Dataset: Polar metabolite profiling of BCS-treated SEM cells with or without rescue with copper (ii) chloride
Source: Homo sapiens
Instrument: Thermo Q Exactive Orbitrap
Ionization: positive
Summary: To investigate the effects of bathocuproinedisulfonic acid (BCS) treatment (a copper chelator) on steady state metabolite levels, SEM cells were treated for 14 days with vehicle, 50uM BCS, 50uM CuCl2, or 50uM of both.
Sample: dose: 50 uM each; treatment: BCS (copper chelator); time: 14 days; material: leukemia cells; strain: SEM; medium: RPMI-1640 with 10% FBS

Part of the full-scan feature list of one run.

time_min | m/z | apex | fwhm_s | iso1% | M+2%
2.84 | 89.115 | 8.1e4 | 43 | - | -
2.84 | 165.102 | 8.1e4 | 17 | - | -
2.84 | 81.045 | 6.8e4 | 15 | - | -
2.86 | 100.076 | 6.0e5 | 36 | - | -
2.86 | 147.092 | 2.8e5 | 133 | - | -
2.86 | 131.082 | 1.9e5 | 14 | - | -
2.86 | 489.089 | 1.4e5 | 14 | - | -
2.86 | 136.100 | 9.7e4 | 15 | - | -
2.86 | 136.062 | 9.4e4 | 45 | - | -
2.86 | 120.081 | 8.4e4 | 9 | - | -
2.86 | 159.113 | 8.0e4 | 34 | - | -
2.86 | 199.144 | 7.9e4 | 8 | - | -
2.89 | 265.070 | 5.1e5 | 12 | 19 | -
2.89 | 298.096 | 3.7e5 | 14 | - | -
2.89 | 175.054 | 3.5e5 | 15 | - | -
2.89 | 169.050 | 2.9e5 | 17 | - | -
2.89 | 568.989 | 2.5e5 | 24 | - | -
2.89 | 86.060 | 2.5e5 | 95 | - | -
2.89 | 543.066 | 1.8e5 | 30 | - | -
2.89 | 206.066 | 1.4e5 | 15 | - | -
2.89 | 192.069 | 1.2e5 | 11 | - | -
2.89 | 188.038 | 9.5e4 | 12 | - | -
2.89 | 261.060 | 8.1e4 | 8 | - | -
2.91 | 213.087 | 7.5e5 | 14 | - | -
2.91 | 355.004 | 2.6e5 | 24 | - | -
2.91 | 174.076 | 2.6e5 | 15 | - | -
2.91 | 349.109 | 2.2e5 | 11 | - | -
2.91 | 155.034 | 1.8e5 | 18 | - | -
2.91 | 338.080 | 1.8e5 | 12 | - | -
2.91 | 178.061 | 1.5e5 | 15 | - | -
2.91 | 296.087 | 1.4e5 | 27 | - | -
2.91 | 270.115 | 1.4e5 | 55 | - | -
2.91 | 219.026 | 1.4e5 | 12 | - | -
2.91 | 229.034 | 1.3e5 | 15 | - | -
2.91 | 158.027 | 1.0e5 | 15 | - | -
2.91 | 229.154 | 8.4e4 | 36 | - | -
2.91 | 242.102 | 7.6e4 | 12 | - | -
2.91 | 388.341 | 7.2e4 | 33 | - | -
2.91 | 283.165 | 6.9e4 | 9 | - | -
2.94 | 132.066 | 5.7e5 | 9 | - | -
2.94 | 157.061 | 4.8e5 | 9 | - | -
2.94 | 208.154 | 4.4e5 | 12 | - | -
2.94 | 260.185 | 2.9e5 | 29 | - | -
2.94 | 166.086 | 2.2e5 | 37 | - | -
2.94 | 72.044 | 2.0e5 | 12 | - | -
2.94 | 184.097 | 1.5e5 | 20 | - | -
2.94 | 235.108 | 1.3e5 | 11 | - | -
2.94 | 133.076 | 1.3e5 | 12 | - | -
2.94 | 304.299 | 1.2e5 | 15 | - | -
2.94 | 139.039 | 1.1e5 | 17 | - | -
2.96 | 355.062 | 7.7e5 | 12 | 19 | -
2.96 | 74.060 | 6.1e5 | 15 | - | -
2.96 | 134.081 | 5.9e5 | 17 | - | -
2.96 | 475.073 | 5.6e5 | 15 | 27 | -
2.96 | 168.066 | 4.5e5 | 14 | - | -
2.96 | 324.064 | 3.2e5 | 31 | - | -
2.96 | 196.060 | 3.0e5 | 27 | - | -
2.96 | 184.060 | 3.0e5 | 24 | - | -
2.96 | 157.049 | 3.0e5 | 14 | - | -
2.96 | 189.066 | 2.3e5 | 30 | - | -
2.96 | 140.071 | 2.1e5 | 18 | - | -
2.96 | 211.071 | 2.0e5 | 39 | - | -
2.96 | 180.066 | 1.8e5 | 23 | - | -
2.96 | 188.128 | 1.7e5 | 78 | - | -
2.96 | 182.092 | 1.2e5 | 20 | - | -
2.96 | 455.177 | 1.2e5 | 12 | - | -
2.96 | 100.039 | 1.1e5 | 14 | - | -
2.96 | 243.097 | 9.1e4 | 8 | - | -
2.96 | 230.175 | 8.8e4 | 27 | - | -
2.96 | 131.118 | 8.6e4 | 37 | - | -
2.96 | 433.145 | 8.5e4 | 9 | - | -
2.96 | 428.189 | 8.4e4 | 8 | - | -
2.96 | 195.088 | 7.9e4 | 9 | - | -
2.96 | 216.087 | 7.5e4 | 12 | - | -
2.96 | 155.071 | 7.4e4 | 8 | - | -
2.96 | 257.066 | 6.6e4 | 8 | - | -
2.99 | 181.050 | 8.5e5 | 11 | 11 | -
2.99 | 163.039 | 8.4e5 | 11 | - | -
2.99 | 135.055 | 2.2e5 | 12 | - | -
2.99 | 202.107 | 1.2e5 | 52 | - | -
2.99 | 110.071 | 1.1e5 | 21 | - | -
2.99 | 114.055 | 9.5e4 | 30 | - | -
2.99 | 159.076 | 9.4e4 | 18 | - | -
2.99 | 168.077 | 8.6e4 | 11 | - | -
2.99 | 314.341 | 8.0e4 | 24 | - | -
3.01 | 189.087 | 2.8e5 | 14 | - | -
3.01 | 143.081 | 1.8e5 | 21 | - | -
3.01 | 200.055 | 1.7e5 | 18 | - | -
3.01 | 252.105 | 1.2e5 | 58 | - | -
3.01 | 218.081 | 1.1e5 | 19 | - | -
3.01 | 75.055 | 9.2e4 | 60 | - | -
3.04 | 302.195 | 8.9e4 | 12 | - | -
3.04 | 257.149 | 7.5e4 | 8 | - | -
3.04 | 186.124 | 7.5e4 | 12 | - | -
3.04 | 163.148 | 7.1e4 | 23 | - | -
3.04 | 127.075 | 6.6e4 | 12 | - | -
3.04 | 173.081 | 6.6e4 | 9 | - | -
3.06 | 203.175 | 3.4e5 | 31 | - | -
3.06 | 235.060 | 2.8e5 | 15 | - | -
3.06 | 190.107 | 1.6e5 | 85 | - | -
3.06 | 90.055 | 1.2e5 | 18 | - | -
3.06 | 693.987 | 8.5e4 | 16 | - | -
3.06 | 504.887 | 8.4e4 | 11 | - | -
3.06 | 255.170 | 8.1e4 | 12 | - | -
3.06 | 356.167 | 7.6e4 | 19 | - | -
3.06 | 316.176 | 7.3e4 | 21 | - | -
3.09 | 125.017 | 3.6e5 | 13 | - | -
3.09 | 142.043 | 2.2e5 | 15 | - | -
3.09 | 273.108 | 1.4e5 | 22 | - | -
3.09 | 311.178 | 8.3e4 | 25 | - | -
3.09 | 230.139 | 7.9e4 | 38 | - | -
3.09 | 107.070 | 7.8e4 | 18 | - | -
3.11 | 307.099 | 2.7e5 | 25 | - | -
3.11 | 387.103 | 1.2e5 | 21 | - | -
3.11 | 347.080 | 1.2e5 | 30 | - | -
3.11 | 97.040 | 7.1e4 | 9 | - | -
3.14 | 409.014 | 1.9e5 | 33 | - | -
3.14 | 537.020 | 1.0e5 | 28 | - | -
3.14 | 328.011 | 7.1e4 | 12 | - | -
3.16 | 167.093 | 1.4e5 | 16 | - | -
3.16 | 145.043 | 1.3e5 | 21 | - | -
3.16 | 246.170 | 1.2e5 | 28 | - | -
3.16 | 152.082 | 1.2e5 | 30 | - | -
3.16 | 159.186 | 9.0e4 | 54 | - | -
3.16 | 430.996 | 8.8e4 | 7 | - | -
3.16 | 561.968 | 8.0e4 | 12 | - | -
3.16 | 112.039 | 6.8e4 | 10 | - | -
3.19 | 104.071 | 6.2e5 | 96 | - | -
3.19 | 120.066 | 1.5e5 | 27 | - | -
3.19 | 141.102 | 1.2e5 | 27 | - | -
3.19 | 328.101 | 7.8e4 | 7 | - | -
3.21 | 262.995 | 3.0e5 | 10 | - | -
3.21 | 247.021 | 2.4e5 | 9 | - | -
3.21 | 214.071 | 1.4e5 | 83 | - | -
3.21 | 761.986 | 1.4e5 | 28 | - | -
3.21 | 267.047 | 7.0e4 | 10 | - | -
3.26 | 113.023 | 2.8e5 | 12 | - | -
3.26 | 257.066 | 2.1e5 | 19 | - | -
3.26 | 172.116 | 2.0e5 | 124 | - | -
3.26 | 250.093 | 1.1e5 | 18 | - | -
3.26 | 499.882 | 9.8e4 | 19 | - | -
3.26 | 631.025 | 9.7e4 | 9 | - | -
3.26 | 473.031 | 8.9e4 | 12 | - | -
3.26 | 218.102 | 8.1e4 | 19 | - | -
3.26 | 386.046 | 7.5e4 | 12 | - | -
3.26 | 261.242 | 7.3e4 | 12 | - | -
3.26 | 279.092 | 6.9e4 | 15 | - | -
3.29 | 529.999 | 1.7e5 | 13 | - | -
3.29 | 472.914 | 1.4e5 | 19 | - | -
3.29 | 157.170 | 1.1e5 | 42 | - | -
3.29 | 237.087 | 9.7e4 | 36 | - | -
3.31 | 148.097 | 1.3e5 | 24 | - | -
3.31 | 139.075 | 1.3e5 | 106 | - | -
3.31 | 263.096 | 7.9e4 | 18 | - | -
3.31 | 176.092 | 7.8e4 | 13 | - | -
3.34 | 243.112 | 5.0e5 | 15 | - | -
3.34 | 97.076 | 4.5e5 | 16 | - | -
3.34 | 662.018 | 3.7e5 | 25 | 30 | -
3.34 | 199.108 | 2.5e5 | 30 | - | -
3.34 | 146.081 | 2.5e5 | 21 | - | -
3.34 | 140.082 | 1.5e5 | 27 | - | -
3.34 | 233.092 | 8.6e4 | 35 | - | -
3.34 | 137.090 | 7.0e4 | 13 | - | -
3.36 | 215.102 | 8.2e5 | 21 | - | -
3.36 | 498.879 | 5.3e5 | 34 | - | -
3.36 | 183.076 | 4.0e5 | 40 | - | -
3.36 | 170.045 | 3.3e5 | 24 | - | -
3.36 | 224.055 | 1.9e5 | 30 | - | -
3.36 | 500.875 | 1.2e5 | 35 | - | -
3.36 | 590.019 | 1.1e5 | 13 | - | -
3.36 | 219.076 | 1.1e5 | 12 | - | -
3.36 | 477.985 | 1.0e5 | 12 | - | -
3.36 | 362.156 | 9.9e4 | 60 | - | -
3.36 | 282.206 | 9.6e4 | 12 | - | -
3.36 | 171.048 | 7.8e4 | 28 | - | -
3.38 | 126.055 | 4.9e5 | 28 | - | -
3.38 | 187.071 | 4.6e5 | 21 | - | -
3.38 | 255.097 | 3.4e5 | 16 | - | -
3.38 | 204.123 | 2.3e5 | 44 | - | -
3.38 | 199.180 | 2.2e5 | 116 | - | -
3.38 | 272.060 | 1.7e5 | 15 | - | -
3.38 | 594.040 | 1.6e5 | 21 | - | -
3.38 | 253.082 | 1.5e5 | 30 | - | -
3.38 | 438.219 | 1.4e5 | 70 | - | -
3.38 | 248.059 | 1.3e5 | 16 | - | -
3.38 | 215.139 | 1.2e5 | 37 | - | -
3.38 | 172.170 | 1.0e5 | 63 | - | -
3.38 | 199.060 | 9.5e4 | 32 | - | -
3.38 | 926.819 | 9.1e4 | 16 | - | -
3.38 | 240.143 | 7.4e4 | 12 | - | -
3.41 | 444.378 | 3.7e5 | 122 | - | -
3.41 | 160.097 | 1.6e5 | 89 | - | -
3.41 | 327.047 | 1.5e5 | 13 | - | -
3.41 | 240.086 | 1.3e5 | 16 | - | -
3.41 | 228.232 | 1.3e5 | 124 | - | -
3.41 | 282.115 | 1.1e5 | 172 | - | -
3.41 | 522.252 | 1.0e5 | 93 | - | -
3.41 | 266.113 | 1.0e5 | 15 | - | -
3.41 | 142.050 | 9.4e4 | 31 | - | -
3.41 | 98.984 | 9.4e4 | 45 | - | -
